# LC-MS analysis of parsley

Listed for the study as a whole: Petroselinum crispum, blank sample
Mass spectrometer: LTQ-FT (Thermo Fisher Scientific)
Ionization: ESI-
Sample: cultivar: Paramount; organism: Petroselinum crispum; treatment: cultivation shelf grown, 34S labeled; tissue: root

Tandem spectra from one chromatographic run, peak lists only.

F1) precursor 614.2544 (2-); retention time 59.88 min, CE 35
* 254.132:141
* 272.117:477
* 306.082:813
* 323.189:92
* 478.565:153
* 520.290:81
* 538.581:72
* 569.130:89
* 582.215:999
* 596.152:424

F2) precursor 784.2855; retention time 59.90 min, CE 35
* 444.246:172
* 488.242:669
* 506.212:999
* 507.234:367
* 655.293:217
* 731.311:186
* 748.402:391
* 749.377:277
* 766.314:935
* 767.373:665

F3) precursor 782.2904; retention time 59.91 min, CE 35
* 486.294:400
* 488.218:421
* 504.337:425
* 506.255:623
* 524.211:750
* 653.383:284
* 746.422:287
* 748.240:220
* 763.757:181
* 764.376:999

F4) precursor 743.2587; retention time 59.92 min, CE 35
* 293.354:264
* 369.312:240
* 405.238:639
* 431.148:363
* 449.093:999
* 485.200:293
* 663.365:355
* 699.423:237
* 707.191:639
* 725.253:420

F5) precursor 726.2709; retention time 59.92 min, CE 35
* 254.183:121
* 272.224:167
* 308.218:101
* 467.250:196
* 468.231:102
* 550.143:999
* 648.367:141
* 678.336:158
* 690.268:470
* 708.297:749

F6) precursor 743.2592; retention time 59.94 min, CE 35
* 293.085:261
* 351.150:213
* 369.211:386
* 405.271:355
* 413.173:182
* 431.266:338
* 449.233:999
* 485.252:243
* 707.203:461
* 725.253:573

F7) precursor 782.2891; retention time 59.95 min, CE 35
* 470.271:145
* 486.244:227
* 488.155:335
* 504.294:559
* 506.190:448
* 524.308:999
* 653.291:150
* 728.561:136
* 748.411:140
* 764.336:799

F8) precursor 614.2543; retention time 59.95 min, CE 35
* 197.097:41
* 254.214:103
* 272.161:235
* 306.096:656
* 494.990:37
* 520.202:76
* 564.215:36
* 572.996:36
* 582.304:999
* 596.045:146

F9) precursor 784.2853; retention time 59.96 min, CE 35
* 488.236:286
* 489.188:451
* 490.227:229
* 506.249:591
* 507.222:710
* 508.261:252
* 749.303:409
* 750.412:251
* 767.281:999
* 768.346:633

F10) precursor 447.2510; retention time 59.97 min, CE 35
* 279.281:999

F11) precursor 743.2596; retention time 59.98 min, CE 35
* 293.164:274
* 369.269:246
* 405.302:575
* 413.264:264
* 431.242:317
* 449.268:999
* 485.158:301
* 663.213:224
* 707.447:543
* 725.293:397

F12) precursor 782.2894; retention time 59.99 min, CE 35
* 470.241:106
* 486.199:121
* 488.229:179
* 504.279:252
* 506.148:277
* 524.286:999
* 653.319:93
* 746.330:102
* 748.298:99
* 764.378:522

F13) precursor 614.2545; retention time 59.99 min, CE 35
* 253.179:61
* 254.067:136
* 272.152:359
* 306.130:757
* 308.115:88
* 323.309:39
* 564.453:75
* 581.434:99
* 582.259:999
* 596.180:140

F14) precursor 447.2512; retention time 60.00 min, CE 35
* 279.265:999

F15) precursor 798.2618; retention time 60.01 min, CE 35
* 377.114:197
* 470.272:147
* 488.308:410
* 506.230:999
* 540.199:146
* 746.288:190
* 755.262:202
* 764.307:333
* 781.427:141
* 782.327:855

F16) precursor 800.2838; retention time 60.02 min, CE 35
* 377.273:278
* 452.192:189
* 488.239:509
* 506.159:999
* 671.371:196
* 746.286:201
* 755.341:196
* 764.431:257
* 781.733:374
* 782.453:765

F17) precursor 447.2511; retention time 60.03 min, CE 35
* 279.339:999

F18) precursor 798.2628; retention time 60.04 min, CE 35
* 452.208:159
* 488.151:235
* 504.185:214
* 506.184:570
* 540.215:118
* 669.456:128
* 736.386:148
* 754.416:999
* 762.423:157
* 780.265:650

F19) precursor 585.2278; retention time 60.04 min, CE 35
* 225.083:253
* 253.132:999
* 271.055:249
* 567.187:83

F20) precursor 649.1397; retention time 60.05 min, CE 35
* 375.306:89
* 390.283:119
* 449.239:102
* 455.729:127
* 481.264:92
* 559.228:102
* 577.252:501
* 604.420:189
* 605.280:999
* 631.188:302

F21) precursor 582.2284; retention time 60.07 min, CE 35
* 179.129:158
* 254.143:432
* 272.121:999
* 290.145:153
* 306.104:353
* 308.173:443
* 309.292:529
* 324.137:96
* 453.290:190
* 564.217:515

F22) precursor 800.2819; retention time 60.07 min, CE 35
* 377.166:182
* 452.181:154
* 470.241:122
* 488.254:472
* 506.244:999
* 671.392:157
* 746.249:320
* 764.433:258
* 781.749:299
* 782.487:676

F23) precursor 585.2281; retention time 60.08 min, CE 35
* 225.042:179
* 253.121:999
* 271.163:192
* 272.309:34
* 423.124:37
* 567.194:165

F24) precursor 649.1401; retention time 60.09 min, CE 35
* 417.221:67
* 567.177:41
* 577.297:41
* 581.274:68
* 593.521:45
* 603.058:72
* 605.238:999
* 626.324:83
* 630.451:96
* 631.397:64

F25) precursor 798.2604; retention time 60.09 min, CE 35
* 452.211:262
* 486.175:217
* 488.233:287
* 504.170:287
* 506.203:635
* 669.444:159
* 754.418:490
* 762.276:230
* 779.713:258
* 780.430:999

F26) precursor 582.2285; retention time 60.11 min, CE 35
* 179.051:82
* 210.116:167
* 254.122:622
* 272.085:999
* 290.210:85
* 306.232:238
* 308.063:572
* 309.174:680
* 436.242:74
* 564.184:531

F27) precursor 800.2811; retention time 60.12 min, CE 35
* 377.158:253
* 488.224:522
* 506.221:999
* 507.257:300
* 671.227:223
* 746.394:427
* 764.295:410
* 765.358:200
* 782.296:871
* 783.311:476

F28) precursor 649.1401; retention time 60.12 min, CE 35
* 313.289:55
* 399.235:37
* 457.486:46
* 503.393:38
* 504.810:35
* 577.201:116
* 589.133:60
* 594.311:46
* 605.312:999
* 630.906:43

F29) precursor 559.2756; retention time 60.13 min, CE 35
* 175.070:140
* 337.075:98
* 383.427:218
* 397.164:138
* 441.315:83
* 499.264:401
* 513.233:326
* 515.327:280
* 540.185:82
* 541.289:999

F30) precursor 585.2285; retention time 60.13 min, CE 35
* 225.000:213
* 253.089:999
* 271.131:155
* 541.346:37
* 567.301:99

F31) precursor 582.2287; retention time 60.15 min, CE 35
* 179.047:180
* 210.075:90
* 254.153:687
* 272.166:999
* 290.021:167
* 306.116:219
* 308.152:790
* 309.265:608
* 453.384:102
* 564.330:360

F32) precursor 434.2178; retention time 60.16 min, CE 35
* 270.255:45
* 296.298:42
* 316.199:999
* 339.409:48
* 363.180:52
* 415.378:113

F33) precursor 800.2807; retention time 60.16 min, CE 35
* 377.183:329
* 488.186:492
* 506.258:858
* 507.299:180
* 671.323:206
* 746.311:355
* 747.309:192
* 764.366:451
* 782.335:999
* 783.299:367

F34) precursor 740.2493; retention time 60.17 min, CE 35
* 467.224:210
* 484.323:110
* 520.305:285
* 564.248:564
* 566.325:249
* 622.324:211
* 680.196:59
* 696.436:156
* 704.366:107
* 722.332:999

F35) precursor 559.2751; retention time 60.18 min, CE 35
* 357.924:126
* 383.397:241
* 395.112:121
* 441.165:149
* 467.376:153
* 499.464:273
* 513.305:315
* 515.325:451
* 522.016:120
* 541.228:999

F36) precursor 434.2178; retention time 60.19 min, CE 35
* 270.152:44
* 316.152:999
* 339.322:65
* 363.184:53
* 415.253:130
* 416.356:31

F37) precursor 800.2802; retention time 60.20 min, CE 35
* 377.154:384
* 488.179:543
* 506.205:949
* 507.245:200
* 671.310:221
* 746.371:473
* 764.316:500
* 765.344:264
* 782.337:999
* 783.337:434

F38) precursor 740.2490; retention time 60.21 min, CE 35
* 467.293:130
* 484.226:131
* 520.188:337
* 564.264:320
* 566.347:283
* 622.216:232
* 680.166:67
* 696.279:169
* 704.422:99
* 722.322:999

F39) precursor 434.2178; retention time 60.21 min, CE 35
* 316.272:485
* 317.227:999
* 340.319:52
* 359.373:35
* 373.452:37
* 389.175:82
* 391.370:97
* 399.204:34
* 416.193:159
* 417.308:132

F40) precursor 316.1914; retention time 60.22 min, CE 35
* 219.121:999
* 221.242:73
* 233.150:587
* 272.967:59
* 298.278:31

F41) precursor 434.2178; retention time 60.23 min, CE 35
* 239.071:32
* 270.261:47
* 316.243:999
* 339.247:70
* 363.230:39
* 415.274:115
* 416.382:38

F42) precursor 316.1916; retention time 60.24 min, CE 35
* 219.128:999
* 221.136:69
* 233.131:521
* 273.068:52

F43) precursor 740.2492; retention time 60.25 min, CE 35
* 308.152:77
* 467.273:119
* 520.332:254
* 564.068:406
* 566.269:178
* 622.356:292
* 660.247:84
* 678.363:110
* 696.211:296
* 722.314:999

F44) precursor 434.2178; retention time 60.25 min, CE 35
* 270.155:41
* 271.315:52
* 316.187:658
* 317.177:999
* 340.288:190
* 372.406:50
* 373.264:66
* 389.120:59
* 415.778:125
* 417.388:67

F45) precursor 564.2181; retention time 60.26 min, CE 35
* 179.083:164
* 254.044:554
* 269.099:393
* 270.161:502
* 272.099:999
* 291.134:154
* 431.892:172
* 484.256:585
* 520.338:362
* 546.228:474

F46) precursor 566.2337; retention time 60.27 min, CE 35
* 178.986:116
* 210.128:103
* 254.072:696
* 272.138:999
* 293.109:292
* 306.171:115
* 308.217:261
* 522.268:98
* 547.620:89
* 548.395:223

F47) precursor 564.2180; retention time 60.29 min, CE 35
* 210.058:144
* 254.094:520
* 269.054:240
* 270.156:181
* 272.158:999
* 291.262:108
* 435.246:151
* 484.357:340
* 520.287:320
* 546.232:359

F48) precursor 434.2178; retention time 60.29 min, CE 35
* 271.091:75
* 297.340:63
* 316.295:551
* 317.261:999
* 340.225:164
* 341.241:73
* 372.277:68
* 399.253:51
* 416.352:257
* 417.475:107

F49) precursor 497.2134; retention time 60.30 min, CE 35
* 288.044:72
* 316.280:737
* 417.387:43
* 434.254:999
* 436.180:42
* 478.682:39

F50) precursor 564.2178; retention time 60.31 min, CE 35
* 179.021:140
* 254.126:632
* 269.186:267
* 270.157:172
* 272.138:999
* 291.199:156
* 435.153:123
* 484.369:560
* 520.324:292
* 546.200:519

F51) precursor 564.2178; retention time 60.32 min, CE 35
* 179.006:110
* 254.058:712
* 272.112:999
* 273.156:113
* 293.257:187
* 308.182:223
* 486.363:93
* 522.391:83
* 547.236:125
* 548.308:246

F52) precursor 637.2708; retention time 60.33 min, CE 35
* 214.065:43
* 325.217:60
* 343.153:110
* 361.159:68
* 379.183:999
* 593.434:34
* 619.318:40

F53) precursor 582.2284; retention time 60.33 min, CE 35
* 252.997:101
* 254.088:141
* 255.125:61
* 272.214:100
* 290.141:76
* 291.127:50
* 308.057:999
* 309.121:543
* 564.574:46
* 565.379:87

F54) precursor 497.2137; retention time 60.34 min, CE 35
* 316.183:325
* 406.694:32
* 433.997:999
* 434.702:47
* 453.470:50

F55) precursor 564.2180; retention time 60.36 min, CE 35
* 179.001:101
* 210.188:102
* 254.135:535
* 272.145:999
* 273.068:126
* 293.251:357
* 306.083:260
* 308.206:209
* 437.265:113
* 547.979:371

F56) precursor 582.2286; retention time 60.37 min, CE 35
* 253.075:58
* 254.156:85
* 255.057:43
* 272.081:139
* 273.109:79
* 290.107:73
* 291.140:40
* 308.096:999
* 309.101:531
* 565.247:84

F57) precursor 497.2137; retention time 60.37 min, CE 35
* 195.970:36
* 203.138:39
* 253.961:34
* 316.247:232
* 417.264:53
* 434.219:999
* 452.266:75
* 453.081:58
* 454.164:41
* 479.858:85

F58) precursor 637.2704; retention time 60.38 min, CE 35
* 325.358:53
* 326.257:58
* 343.189:180
* 344.119:80
* 361.120:78
* 362.140:69
* 379.180:999
* 380.172:693
* 592.124:49
* 620.321:77

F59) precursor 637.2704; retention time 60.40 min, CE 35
* 325.210:55
* 343.159:96
* 361.198:66
* 379.127:999

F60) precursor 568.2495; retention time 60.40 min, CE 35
* 179.083:36
* 210.105:36
* 254.124:159
* 272.106:125
* 290.080:45
* 308.153:999
* 550.041:45

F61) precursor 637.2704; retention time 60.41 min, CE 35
* 325.263:59
* 326.231:43
* 343.398:100
* 344.328:55
* 361.160:73
* 362.094:68
* 379.158:999
* 380.258:738
* 592.296:45
* 620.264:85

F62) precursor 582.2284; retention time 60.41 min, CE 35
* 253.094:59
* 254.123:145
* 255.053:65
* 272.180:175
* 273.111:61
* 290.010:49
* 308.077:999
* 309.172:342
* 539.076:44
* 564.411:37

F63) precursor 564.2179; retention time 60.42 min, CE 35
* 254.178:607
* 255.180:219
* 272.098:999
* 273.181:329
* 417.269:214
* 484.193:164
* 485.339:555
* 521.256:398
* 546.327:199
* 547.252:503

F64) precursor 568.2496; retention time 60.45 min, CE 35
* 179.111:35
* 254.132:164
* 255.115:84
* 272.087:106
* 273.073:59
* 290.123:54
* 291.141:45
* 308.086:999
* 309.083:557
* 551.202:77

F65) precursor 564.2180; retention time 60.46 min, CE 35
* 254.058:528
* 255.202:369
* 269.043:141
* 272.068:999
* 273.157:369
* 484.276:220
* 485.238:593
* 521.351:520
* 546.206:158
* 547.262:748

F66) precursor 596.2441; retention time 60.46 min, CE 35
* 254.146:68
* 272.136:285
* 323.187:999
* 578.209:143

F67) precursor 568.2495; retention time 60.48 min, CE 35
* 179.044:45
* 254.080:161
* 272.122:130
* 290.152:54
* 308.076:999
* 550.316:36

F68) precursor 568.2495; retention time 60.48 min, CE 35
* 179.033:48
* 210.157:45
* 254.074:203
* 255.125:68
* 272.138:147
* 290.068:62
* 308.114:999
* 309.119:358
* 550.292:63
* 551.266:42

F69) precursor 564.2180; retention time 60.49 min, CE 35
* 254.068:678
* 255.211:382
* 272.224:925
* 273.112:474
* 467.387:282
* 484.463:371
* 485.313:786
* 521.367:999
* 546.308:216
* 547.237:621

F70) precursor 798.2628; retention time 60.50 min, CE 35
* 411.200:244
* 452.273:333
* 470.307:253
* 488.201:424
* 504.200:202
* 506.263:999
* 669.277:272
* 754.437:326
* 779.401:198
* 780.424:814

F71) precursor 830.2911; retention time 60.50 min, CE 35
* 506.179:210
* 540.330:82
* 669.243:62
* 701.404:53
* 754.308:193
* 780.357:149
* 785.699:61
* 786.460:321
* 798.299:999
* 812.422:177

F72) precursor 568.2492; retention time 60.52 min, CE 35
* 178.948:52
* 254.085:158
* 255.141:46
* 272.072:117
* 273.156:49
* 290.079:45
* 308.121:999
* 309.182:296
* 550.098:57
* 551.299:39

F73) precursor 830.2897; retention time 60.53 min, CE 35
* 470.337:77
* 506.213:242
* 540.261:105
* 754.335:140
* 780.403:107
* 786.380:230
* 794.257:64
* 797.166:60
* 798.377:999
* 812.420:202

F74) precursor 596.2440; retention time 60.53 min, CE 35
* 254.137:102
* 272.097:365
* 291.243:40
* 323.224:999
* 578.126:166

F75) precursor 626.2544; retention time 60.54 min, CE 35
* 254.161:92
* 272.176:58
* 290.038:49
* 308.153:999
* 530.338:49
* 563.345:90
* 606.461:31
* 607.316:96
* 608.314:67

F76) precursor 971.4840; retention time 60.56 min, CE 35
* 439.513:892
* 469.466:513
* 471.368:328
* 539.531:328
* 611.467:376
* 629.502:999
* 729.499:139
* 747.520:275
* 809.524:203
* 953.451:316

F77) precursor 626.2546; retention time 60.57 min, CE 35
* 254.177:73
* 272.177:79
* 290.189:55
* 308.179:999
* 563.379:126
* 608.261:81

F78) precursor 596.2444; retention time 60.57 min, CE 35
* 179.047:50
* 254.098:73
* 272.147:345
* 291.201:60
* 322.677:49
* 323.293:999
* 467.172:32
* 577.433:37
* 578.184:161

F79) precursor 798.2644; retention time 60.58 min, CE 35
* 452.274:256
* 470.303:304
* 488.241:558
* 489.165:292
* 506.205:916
* 507.223:406
* 754.386:332
* 755.396:366
* 780.258:999
* 781.353:857

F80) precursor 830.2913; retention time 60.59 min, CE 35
* 452.300:92
* 488.272:54
* 506.237:188
* 540.321:64
* 754.342:196
* 780.235:170
* 786.435:210
* 797.684:99
* 798.481:999
* 812.260:267

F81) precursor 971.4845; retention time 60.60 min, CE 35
* 439.450:674
* 469.475:490
* 471.507:272
* 539.471:467
* 585.542:233
* 611.428:359
* 629.550:999
* 747.534:404
* 809.552:333
* 953.513:299

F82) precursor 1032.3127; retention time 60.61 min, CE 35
* 720.263:33
* 738.239:86
* 756.141:153
* 774.272:999
* 988.310:91
* 1014.362:65

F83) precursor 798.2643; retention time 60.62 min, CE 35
* 452.172:211
* 470.255:325
* 488.332:339
* 506.212:999
* 507.238:225
* 669.259:244
* 754.345:373
* 755.450:244
* 780.295:837
* 781.364:401

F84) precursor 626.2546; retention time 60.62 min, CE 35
* 254.192:68
* 272.124:78
* 290.005:41
* 308.106:999
* 563.183:175
* 590.358:49
* 608.269:53

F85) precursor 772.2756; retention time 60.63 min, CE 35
* 307.983:202
* 520.339:545
* 552.170:894
* 596.121:179
* 668.355:116
* 692.373:117
* 710.334:417
* 728.232:999
* 750.507:95
* 754.112:315

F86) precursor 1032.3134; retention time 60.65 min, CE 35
* 645.125:32
* 720.189:45
* 738.339:112
* 756.314:123
* 772.251:31
* 773.502:97
* 774.229:999
* 988.466:110
* 1014.417:80

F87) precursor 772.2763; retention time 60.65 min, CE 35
* 308.184:169
* 463.289:109
* 520.331:243
* 551.663:71
* 552.322:778
* 596.019:144
* 710.466:218
* 728.075:999
* 740.291:60
* 754.228:286

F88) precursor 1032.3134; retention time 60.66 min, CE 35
* 738.165:100
* 739.161:95
* 756.253:107
* 757.323:139
* 773.643:91
* 774.247:973
* 775.323:999
* 988.858:125
* 989.512:103
* 1015.364:141

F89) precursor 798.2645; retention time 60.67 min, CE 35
* 452.167:273
* 470.277:340
* 488.156:571
* 506.144:818
* 507.332:306
* 669.300:262
* 754.277:490
* 755.283:303
* 780.250:999
* 781.342:447

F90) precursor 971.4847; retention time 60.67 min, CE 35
* 439.505:733
* 440.390:351
* 469.467:323
* 539.435:210
* 540.467:319
* 611.496:288
* 629.467:999
* 630.515:534
* 747.547:379
* 748.526:256

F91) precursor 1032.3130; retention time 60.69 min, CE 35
* 720.272:51
* 738.181:85
* 756.132:116
* 774.183:999
* 988.279:93
* 1014.336:74

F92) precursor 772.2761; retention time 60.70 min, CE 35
* 308.130:169
* 463.448:58
* 520.245:348
* 552.176:547
* 596.285:66
* 628.394:60
* 692.356:65
* 710.341:290
* 728.273:999
* 754.399:92

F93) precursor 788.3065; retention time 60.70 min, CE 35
* 254.204:37
* 272.025:47
* 290.041:69
* 308.163:612
* 315.229:168
* 562.301:161
* 606.213:49
* 638.237:999
* 724.012:42
* 756.242:180

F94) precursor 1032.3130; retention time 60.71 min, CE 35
* 721.259:34
* 738.417:74
* 739.284:46
* 756.185:129
* 757.291:122
* 774.219:687
* 775.363:999
* 971.378:61
* 989.382:150
* 1015.285:114

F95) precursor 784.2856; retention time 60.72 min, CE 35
* 290.012:129
* 377.257:328
* 452.303:86
* 470.316:108
* 488.275:212
* 506.178:469
* 655.350:193
* 730.317:172
* 748.347:145
* 766.272:999

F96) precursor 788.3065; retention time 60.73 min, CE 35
* 272.219:33
* 290.077:45
* 308.166:670
* 315.318:167
* 562.251:113
* 624.354:38
* 637.735:117
* 638.366:999
* 756.165:247
* 770.125:53

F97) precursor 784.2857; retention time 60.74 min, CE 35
* 308.050:88
* 377.188:254
* 452.181:141
* 470.237:93
* 488.233:283
* 506.238:397
* 655.388:221
* 730.367:154
* 748.239:149
* 766.299:999

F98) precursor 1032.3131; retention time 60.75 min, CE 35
* 738.353:76
* 739.321:62
* 756.214:148
* 757.280:116
* 774.188:999
* 775.295:798
* 971.393:35
* 988.358:60
* 989.401:97
* 1015.357:93

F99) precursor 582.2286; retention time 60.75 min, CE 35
* 253.964:93
* 272.064:74
* 306.131:50
* 308.145:113
* 466.321:72
* 484.319:267
* 520.238:307
* 538.256:999
* 563.243:54
* 564.312:363

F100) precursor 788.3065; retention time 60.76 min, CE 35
* 308.142:691
* 309.166:175
* 315.268:173
* 316.312:106
* 562.279:63
* 621.128:56
* 638.585:399
* 639.364:999
* 756.615:69
* 757.278:255

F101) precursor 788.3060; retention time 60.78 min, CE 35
* 254.126:33
* 290.146:49
* 308.200:474
* 315.196:132
* 562.294:154
* 606.291:32
* 620.284:31
* 638.226:999
* 756.217:190

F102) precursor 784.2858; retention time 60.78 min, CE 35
* 377.247:307
* 452.260:214
* 488.165:321
* 506.305:656
* 655.267:400
* 730.354:150
* 740.432:138
* 748.436:241
* 765.675:141
* 766.405:999

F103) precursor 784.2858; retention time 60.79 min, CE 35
* 377.183:484
* 488.219:523
* 506.321:893
* 507.266:306
* 655.333:327
* 656.386:246
* 748.311:224
* 749.389:226
* 766.339:999
* 767.401:939

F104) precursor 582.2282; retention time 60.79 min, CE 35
* 272.176:109
* 306.197:100
* 308.178:189
* 466.295:69
* 484.297:356
* 502.464:58
* 520.227:451
* 538.243:999
* 563.293:141
* 564.341:317

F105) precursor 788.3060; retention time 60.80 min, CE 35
* 308.110:823
* 309.184:142
* 315.178:147
* 316.292:106
* 562.259:151
* 563.498:90
* 638.264:999
* 639.261:623
* 756.168:114
* 757.185:204

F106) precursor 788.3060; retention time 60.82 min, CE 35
* 272.136:65
* 308.046:542
* 309.116:181
* 315.268:122
* 316.192:123
* 563.363:82
* 638.449:441
* 639.289:999
* 756.398:105
* 757.303:197

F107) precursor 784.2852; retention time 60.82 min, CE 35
* 290.125:224
* 377.202:411
* 488.199:463
* 506.221:637
* 507.219:189
* 655.315:259
* 730.301:203
* 749.300:219
* 766.327:999
* 767.297:845

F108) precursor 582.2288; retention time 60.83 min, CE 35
* 262.102:66
* 272.059:72
* 306.035:128
* 308.074:179
* 309.306:58
* 484.294:259
* 502.353:54
* 520.278:364
* 538.197:999
* 564.225:224

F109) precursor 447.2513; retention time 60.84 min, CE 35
* 279.262:999

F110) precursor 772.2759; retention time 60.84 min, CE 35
* 449.075:78
* 521.250:172
* 552.264:79
* 553.144:367
* 697.351:133
* 711.481:148
* 727.397:68
* 729.248:999
* 741.172:124
* 755.225:194

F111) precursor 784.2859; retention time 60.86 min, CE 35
* 377.175:184
* 488.099:226
* 489.144:175
* 506.162:567
* 507.279:309
* 655.462:212
* 731.418:228
* 749.422:265
* 766.400:353
* 767.388:999

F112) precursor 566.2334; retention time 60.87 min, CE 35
* 179.110:166
* 254.113:543
* 272.103:999
* 293.275:447
* 306.164:216
* 308.199:891
* 437.237:232
* 469.272:189
* 522.028:183
* 548.346:522

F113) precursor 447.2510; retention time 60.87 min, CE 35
* 279.277:999

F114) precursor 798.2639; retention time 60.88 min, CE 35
* 377.074:140
* 452.136:107
* 488.162:146
* 506.122:424
* 507.243:185
* 671.340:151
* 755.398:250
* 756.371:176
* 781.282:443
* 782.315:999

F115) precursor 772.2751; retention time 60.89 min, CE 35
* 309.239:83
* 521.309:180
* 553.161:412
* 597.193:120
* 697.316:189
* 711.314:213
* 727.915:106
* 729.231:999
* 741.260:189
* 755.304:145

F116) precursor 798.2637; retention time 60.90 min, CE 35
* 254.135:71
* 488.228:85
* 489.236:76
* 506.277:254
* 507.255:100
* 671.419:116
* 738.521:89
* 755.450:147
* 781.310:332
* 782.400:999

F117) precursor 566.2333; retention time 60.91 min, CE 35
* 254.171:551
* 272.168:999
* 293.209:281
* 306.148:119
* 308.155:449
* 380.215:99
* 437.243:116
* 470.182:98
* 522.141:110
* 548.368:256

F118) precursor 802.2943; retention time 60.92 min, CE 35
* 254.315:83
* 444.199:115
* 488.319:276
* 506.291:722
* 542.234:197
* 672.395:122
* 748.323:140
* 766.391:153
* 783.286:660
* 784.365:999
